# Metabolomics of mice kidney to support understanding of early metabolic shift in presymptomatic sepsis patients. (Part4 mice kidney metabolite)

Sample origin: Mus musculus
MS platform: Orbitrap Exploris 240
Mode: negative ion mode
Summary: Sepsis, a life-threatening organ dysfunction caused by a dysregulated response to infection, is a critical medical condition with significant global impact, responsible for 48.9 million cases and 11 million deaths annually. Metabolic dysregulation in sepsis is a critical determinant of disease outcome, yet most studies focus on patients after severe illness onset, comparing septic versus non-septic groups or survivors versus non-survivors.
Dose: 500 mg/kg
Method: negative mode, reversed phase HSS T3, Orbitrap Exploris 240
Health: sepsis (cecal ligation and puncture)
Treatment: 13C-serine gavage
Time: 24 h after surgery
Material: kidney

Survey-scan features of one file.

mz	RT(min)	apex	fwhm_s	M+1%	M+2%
586.818	8.66	4.4e4	60	-	-
175.962	8.66	4.3e4	8	-	-
307.856	8.67	1.9e5	62	-	-
214.867	8.67	1.7e5	47	-	-
540.821	8.67	1.6e5	80	-	-
337.861	8.67	7.7e4	34	-	-
170.910	8.67	6.6e4	13	-	-
283.856	8.67	6.4e4	44	-	-
470.838	8.67	5.4e4	68	-	-
524.775	8.67	5.2e4	11	-	-
285.853	8.67	5.0e4	18	-	-
453.787	8.67	5.0e4	45	-	-
222.901	8.67	4.7e4	50	-	-
610.809	8.67	4.7e4	32	-	-
163.978	8.67	4.6e4	57	-	-
271.874	8.67	4.2e4	41	-	-
226.892	8.68	1.7e5	54	-	-
159.897	8.68	1.5e5	54	-	-
443.831	8.68	1.1e5	80	-	-
328.904	8.68	9.5e4	77	-	-
180.906	8.68	9.4e4	47	-	-
458.161	8.68	7.5e4	3	-	-
440.886	8.68	6.8e4	68	-	-
313.239	8.70	2.7e5	3	-	-
252.916	8.70	2.0e5	54	-	-
203.906	8.70	1.6e5	62	-	-
114.918	8.70	1.0e5	57	-	-
534.804	8.70	9.8e4	47	-	-
448.132	8.70	9.1e4	3	-	-
488.828	8.70	8.8e4	59	45	-
511.793	8.70	6.6e4	53	-	-
207.976	8.70	4.6e4	49	-	-
374.132	8.70	4.3e4	9	-	-
123.902	8.71	1.9e5	4	-	-
476.776	8.71	1.1e5	70	-	-
494.790	8.71	8.5e4	65	-	-
148.919	8.71	6.6e4	70	-	-
146.935	8.71	6.0e4	44	-	-
536.805	8.71	4.8e4	64	-	-
316.875	8.72	7.1e4	101	-	-
122.894	8.73	1.0e5	57	-	-
136.902	8.73	6.6e4	50	-	-
171.879	8.73	4.5e4	41	-	-
204.018	8.73	4.1e4	46	-	-
219.951	8.74	8.2e4	4	-	-
466.817	8.74	6.3e4	35	-	-
173.909	8.74	5.7e4	57	-	-
174.908	8.74	5.6e4	49	-	-
123.902	8.75	1.9e5	3	-	-
242.944	8.75	1.8e5	70	-	-
223.902	8.75	1.1e5	6	-	-
213.873	8.75	8.7e4	50	-	-
190.934	8.75	6.0e4	53	-	-
183.856	8.77	2.1e5	3	-	-
241.914	8.77	1.6e5	15	-	-
171.947	8.77	1.2e5	10	-	-
174.951	8.77	9.6e4	2	-	-
284.878	8.77	6.6e4	3	-	-
114.949	8.77	5.5e4	11	-	-
388.155	8.78	9.4e4	3	-	-
413.195	8.78	5.8e4	9	-	-
355.158	8.78	5.5e4	3	-	-
102.949	8.79	3.0e5	172	-	-
559.176	8.79	2.6e5	5	49	-
549.201	8.79	1.1e5	5	-	-
157.931	8.79	1.1e5	10	-	-
761.198	8.79	1.0e5	6	-	-
935.511	8.79	1.0e5	4	-	-
145.942	8.79	8.5e4	7	-	-
544.204	8.79	7.7e4	5	-	-
595.155	8.79	6.7e4	4	-	-
121.913	8.79	4.6e4	14	-	-
530.205	8.80	2.5e5	3	-	-
624.215	8.80	2.3e5	5	-	-
693.211	8.80	2.1e5	5	38	43
527.276	8.80	1.8e5	5	-	-
110.976	8.80	1.8e5	4	-	-
598.239	8.80	1.6e5	4	-	-
566.242	8.80	1.5e5	3	-	-
677.238	8.80	1.3e5	5	-	-
751.513	8.80	1.3e5	3	-	-
113.989	8.80	1.2e5	7	-	-
131.944	8.80	1.2e5	5	-	-
574.145	8.80	1.1e5	5	-	-
390.906	8.80	1.1e5	9	-	-
715.200	8.80	1.0e5	5	-	-
501.202	8.80	1.0e5	4	-	-
948.482	8.80	9.2e4	3	-	-
687.194	8.80	9.2e4	5	-	-
136.863	8.80	9.1e4	5	-	-
755.181	8.80	8.1e4	4	-	-
101.981	8.80	5.9e4	9	-	-
421.226	8.82	2.8e5	4	38	-
496.284	8.82	2.8e5	4	24	-
132.868	8.82	2.8e5	7	-	-
913.587	8.82	2.7e5	4	68	-
553.210	8.82	2.6e5	4	-	-
456.304	8.82	2.5e5	4	-	-
565.239	8.82	2.4e5	5	-	-
822.612	8.82	2.2e5	3	-	-
403.953	8.82	2.2e5	5	-	-
737.496	8.82	2.0e5	3	-	-
134.865	8.82	2.0e5	6	-	-
91.626	8.82	1.9e5	3	-	-
265.148	8.82	1.7e5	4	-	-
469.264	8.82	1.7e5	4	-	-
523.288	8.82	1.6e5	3	-	-
203.087	8.82	1.6e5	5	-	-
561.232	8.82	1.5e5	5	-	-
620.222	8.82	1.4e5	4	40	-
572.147	8.82	1.4e5	4	-	-
532.203	8.82	1.3e5	3	-	-
647.205	8.82	1.2e5	5	-	-
353.199	8.82	1.1e5	3	-	-
833.539	8.82	1.1e5	3	-	-
944.516	8.82	9.8e4	3	-	-
313.164	8.82	8.8e4	5	-	-
185.947	8.82	8.6e4	6	-	-
569.306	8.82	8.5e4	3	-	-
102.828	8.82	8.3e4	3	-	-
495.266	8.82	8.2e4	4	-	-
180.879	8.82	8.1e4	6	-	-
203.074	8.82	7.7e4	4	-	-
217.952	8.82	7.0e4	8	-	-
555.196	8.82	6.9e4	4	-	-
186.934	8.82	6.8e4	5	-	-
114.329	8.82	6.8e4	3	-	-
175.942	8.82	6.1e4	7	-	-
126.905	8.82	6.1e4	5	-	-
189.940	8.82	6.1e4	8	-	-
649.131	8.82	5.7e4	4	-	-
248.922	8.82	5.2e4	7	-	-
102.938	8.82	4.9e4	7	-	-
168.989	8.82	4.6e4	5	-	-
186.114	8.82	4.5e4	11	-	-
455.187	8.83	2.1e5	3	-	-
683.255	8.83	1.1e5	5	-	-
524.292	8.83	9.7e4	3	-	-
376.891	8.83	9.4e4	7	-	-
229.937	8.83	8.8e4	10	-	-
293.178	8.83	7.4e4	3	-	-
633.226	8.83	7.2e4	5	-	-
152.978	8.83	6.4e4	6	-	-
615.194	8.83	6.3e4	5	-	-
563.190	8.83	5.9e4	4	-	-
627.150	8.83	5.8e4	5	-	-
442.166	8.83	5.5e4	4	-	-
396.146	8.83	5.5e4	3	-	-
629.219	8.83	5.5e4	5	-	-
615.268	8.84	2.0e5	6	34	-
609.251	8.84	2.0e5	5	31	-
394.152	8.84	1.8e5	3	-	-
255.929	8.84	1.8e5	7	-	-
393.249	8.84	1.3e5	3	-	-
725.148	8.84	1.2e5	6	-	-
703.166	8.84	1.1e5	5	-	-
692.203	8.84	9.6e4	6	-	-
611.155	8.84	9.3e4	5	-	-
141.936	8.84	6.3e4	8	-	-
569.206	8.85	2.1e5	6	28	-
377.162	8.85	1.5e5	3	-	-
367.906	8.85	1.3e5	51	-	-
445.149	8.85	1.3e5	3	-	-
300.920	8.85	1.1e5	9	-	-
614.187	8.85	7.9e4	5	-	-
84.991	8.85	6.7e4	10	-	-
436.132	8.86	1.4e5	3	-	-
446.161	8.86	1.2e5	3	-	-
133.906	8.86	9.1e4	3	-	-
300.067	8.86	8.9e4	3	-	-
472.108	8.86	5.5e4	3	-	-
297.925	8.86	5.0e4	25	-	-
223.901	8.90	1.0e5	7	-	-
673.742	8.90	4.3e4	10	-	-
304.909	8.91	8.2e4	39	-	-
346.863	8.92	4.1e4	6	-	-
447.144	8.94	1.2e5	7	-	-
530.024	8.94	1.1e5	3	-	-
525.087	8.94	9.0e4	6	-	-
219.951	8.94	7.9e4	11	-	-
511.962	8.94	7.6e4	4	-	-
593.074	8.94	6.2e4	5	-	-
141.913	8.94	4.3e4	25	-	-
426.829	8.94	4.1e4	11	-	-
544.997	8.95	2.3e5	3	38	-
600.007	8.95	1.1e5	3	-	-
457.099	8.95	1.1e5	5	-	-
396.146	8.95	8.5e4	6	-	-
513.959	8.95	7.6e4	3	-	-
515.131	8.95	6.6e4	7	-	-
661.061	8.95	6.1e4	6	-	-
518.041	8.95	4.9e4	3	-	-
297.864	8.95	4.3e4	20	-	-
164.836	8.95	4.1e4	26	-	-
285.853	8.97	4.5e4	11	-	-
604.792	8.97	4.5e4	18	-	-
271.874	8.98	4.1e4	10	-	-
223.901	8.99	8.7e4	6	-	-
229.862	9.01	4.8e4	20	-	-
271.893	9.02	4.7e4	222	-	-
408.101	9.06	1.6e5	3	-	-
398.072	9.06	1.3e5	3	-	-
418.130	9.06	1.2e5	3	-	-
421.188	9.06	5.9e4	4	-	-
380.922	9.06	4.5e4	5	-	-
421.078	9.07	6.9e4	3	-	-
400.069	9.07	6.1e4	3	-	-
492.167	9.07	4.5e4	3	-	-
495.115	9.09	3.1e5	3	23	32
459.138	9.09	2.1e5	4	24	-
514.148	9.09	1.5e5	4	-	-
482.138	9.09	1.1e5	5	-	-
550.125	9.09	9.1e4	5	-	-
223.901	9.09	8.6e4	5	-	-
476.103	9.09	6.8e4	3	-	-
383.220	9.09	6.5e4	3	-	-
508.086	9.09	5.1e4	4	-	-
434.137	9.09	4.9e4	3	-	-
444.166	9.09	4.3e4	3	-	-
463.151	9.09	4.1e4	3	-	-
215.934	9.10	5.5e4	5	-	-
455.188	9.10	5.3e4	9	-	-
223.902	9.13	9.3e4	7	-	-
443.332	9.14	2.7e5	4	35	-
542.249	9.14	1.4e5	3	25	-
522.193	9.14	7.4e4	5	-	-
610.809	9.14	5.1e4	82	-	-
293.179	9.14	4.4e4	3	-	-
532.220	9.15	1.3e5	4	33	40
506.204	9.15	1.0e5	4	-	-
162.934	9.15	4.1e4	39	-	-
489.214	9.17	1.9e5	4	22	-
557.202	9.17	1.0e5	3	-	-
567.157	9.17	4.4e4	3	-	-
131.935	9.18	6.9e4	10	-	-
99.962	9.18	5.2e4	18	-	-
176.949	9.18	4.6e4	9	-	-
328.890	9.18	4.4e4	34	-	-
271.228	9.19	5.4e4	8	-	-
205.014	9.19	4.3e4	24	-	-
426.828	9.20	5.0e4	85	-	-
216.883	9.20	4.9e4	28	-	-
349.867	9.20	4.5e4	29	-	-
195.874	9.20	4.2e4	78	-	-
187.861	9.21	5.8e4	62	-	-
416.150	9.22	4.2e4	7	-	-
510.133	9.25	8.9e4	5	-	-
421.078	9.26	1.9e5	3	20	31
418.130	9.26	1.3e5	4	-	-
709.990	9.26	1.3e5	3	-	-
373.204	9.26	1.1e5	3	-	-
431.107	9.26	1.0e5	4	-	-
402.066	9.26	7.6e4	3	-	-
480.103	9.26	7.1e4	4	-	-
699.962	9.26	6.2e4	3	-	-
490.132	9.26	5.6e4	4	-	-
151.884	9.26	4.2e4	21	-	-
372.901	9.26	4.2e4	7	-	-
430.130	9.28	1.5e5	3	-	-
520.161	9.28	7.7e4	4	-	-
201.859	9.28	6.7e4	5	-	-
396.077	9.28	6.1e4	3	-	-
434.049	9.28	6.0e4	3	-	-
436.046	9.28	5.7e4	3	-	-
374.132	9.28	5.5e4	48	-	-
470.074	9.28	4.8e4	4	-	-
355.158	9.28	4.3e4	27	-	-
101.981	9.29	4.2e4	36	-	-
470.838	9.30	5.3e4	33	-	-
618.763	9.31	1.2e5	50	-	-
250.145	9.31	7.8e4	3	-	-
371.291	9.32	5.3e4	3	-	-
98.907	9.32	4.1e4	43	-	-
223.901	9.34	1.0e5	14	-	-
622.761	9.35	5.2e4	34	-	-
91.004	9.36	5.9e4	20	-	-
413.194	9.38	5.0e4	109	-	-
361.167	9.39	5.4e4	4	-	-
529.305	9.41	3.2e5	3	21	-
515.201	9.41	8.1e4	9	-	-
502.224	9.42	1.2e5	10	38	-
471.115	9.42	9.1e4	7	-	-
539.102	9.42	6.7e4	8	-	-
529.146	9.42	6.1e4	7	-	-
455.142	9.42	5.3e4	5	-	-
289.895	9.42	4.5e4	52	-	-
492.195	9.43	2.7e5	11	-	-
484.163	9.43	2.3e5	9	31	-
461.159	9.43	1.2e5	7	26	-
483.169	9.43	9.9e4	10	-	-
425.170	9.43	5.9e4	46	-	-
502.134	9.43	4.1e4	4	-	-
202.929	9.43	4.1e4	104	-	-
564.197	9.44	6.2e4	10	-	-
607.090	9.44	4.8e4	7	-	-
541.150	9.44	4.3e4	5	-	-
205.014	9.44	4.2e4	203	-	-
494.192	9.45	9.3e4	10	-	-
675.077	9.45	5.8e4	7	-	-
794.084	9.45	5.2e4	7	-	-
554.168	9.45	4.3e4	10	-	-
457.298	9.45	4.3e4	7	-	-
505.172	9.46	1.3e5	10	-	-
493.198	9.46	1.1e5	8	-	-
410.162	9.46	7.6e4	9	-	-
518.143	9.46	6.3e4	10	-	-
507.170	9.46	5.8e4	8	-	-
520.140	9.46	5.5e4	8	-	-
666.059	9.46	5.4e4	5	-	-
302.874	9.46	4.1e4	38	-	-
573.332	9.48	2.0e5	4	26	-
102.957	9.48	4.5e4	7	-	-
617.358	9.53	1.3e5	4	-	-
232.840	9.53	4.8e4	9	-	-
688.752	9.54	4.7e4	60	-	-
87.925	9.54	4.2e4	70	-	-
462.878	9.55	8.2e4	13	-	-
591.987	9.55	4.8e4	3	-	-
661.384	9.57	8.1e4	5	-	-
197.902	9.59	5.4e4	76	-	-
297.864	9.59	5.1e4	8	-	-
486.787	9.59	5.1e4	56	-	-
219.951	9.60	1.2e5	45	-	-
102.942	9.60	6.4e4	3	-	-
175.962	9.60	6.2e4	20	-	-
222.950	9.61	9.5e4	66	-	-
171.932	9.62	4.6e4	57	-	-
124.891	9.62	4.3e4	61	-	-
496.790	9.64	4.7e4	94	-	-
309.857	9.64	4.2e4	67	-	-
223.901	9.65	1.1e5	24	-	-
175.910	9.66	5.5e4	19	-	-
792.690	9.67	1.0e5	294	30	-
411.881	9.67	4.9e4	118	-	-
507.876	9.69	4.7e4	36	-	-
520.910	9.71	4.3e4	32	-	-
212.921	9.72	5.1e4	39	-	-
349.867	9.72	4.5e4	15	-	-
747.692	9.74	4.8e4	91	-	-
357.922	9.77	4.7e4	84	-	-
292.883	9.80	4.9e4	103	-	-
131.951	9.82	9.3e4	63	-	-
297.827	9.82	4.4e4	58	-	-
304.915	9.83	5.3e4	8	-	-
494.816	9.85	4.4e4	10	-	-
189.858	9.87	4.3e4	5	-	-
223.901	9.89	1.0e5	11	-	-
342.854	9.89	4.6e4	82	-	-
524.775	9.90	4.3e4	5	-	-
197.808	9.91	4.3e4	174	-	-
117.929	9.94	4.7e4	38	-	-
116.921	9.94	4.7e4	64	-	-
171.932	9.94	4.1e4	103	-	-
624.754	9.98	4.6e4	47	-	-
596.010	9.99	2.2e5	3	42	46
219.951	9.99	1.1e5	31	-	-
407.187	10.00	1.5e5	7	21	-
145.942	10.00	8.0e4	66	-	-
475.175	10.00	6.3e4	6	-	-
485.130	10.00	4.4e4	10	-	-
128.871	10.00	4.3e4	5	-	-
374.132	10.01	5.1e4	11	-	-
92.920	10.02	4.7e4	44	-	-
564.331	10.04	6.3e4	3	-	-
398.887	10.04	4.1e4	112	-	-
341.076	10.05	1.9e5	4	-	-
299.096	10.05	1.1e5	4	-	-
318.070	10.05	8.1e4	3	-	-
390.098	10.05	6.1e4	3	-	-
220.896	10.08	4.5e4	37	-	-
223.951	10.08	4.2e4	180	-	-
309.856	10.09	4.1e4	10	-	-
115.903	10.10	4.9e4	171	-	-
251.914	10.10	4.4e4	4	-	-
189.858	10.12	4.2e4	14	-	-
223.901	10.13	1.0e5	7	-	-
322.889	10.13	4.2e4	9	-	-
223.901	10.20	9.6e4	3	-	-
212.882	10.20	4.2e4	73	-	-
381.232	10.23	2.7e5	4	24	-
219.845	10.23	5.0e4	57	-	-
393.894	10.25	4.6e4	71	-	-
604.792	10.26	4.4e4	31	-	-
201.859	10.27	8.9e4	3	-	-
117.929	10.27	4.5e4	9	-	-
230.869	10.27	4.2e4	25	-	-
610.809	10.30	5.0e4	45	-	-
223.901	10.31	1.1e5	8	-	-
260.917	10.31	5.1e4	47	-	-
299.259	10.31	5.0e4	6	-	-
219.951	10.32	1.0e5	5	-	-
195.874	10.36	4.3e4	6	-	-
164.836	10.36	4.1e4	77	-	-
418.846	10.38	4.7e4	14	-	-
425.258	10.43	1.8e5	5	-	-
222.841	10.44	1.0e5	3	-	-
116.921	10.44	5.7e4	12	-	-
285.853	10.44	5.3e4	178	-	-
219.833	10.44	4.3e4	7	-	-
117.929	10.44	4.3e4	6	-	-
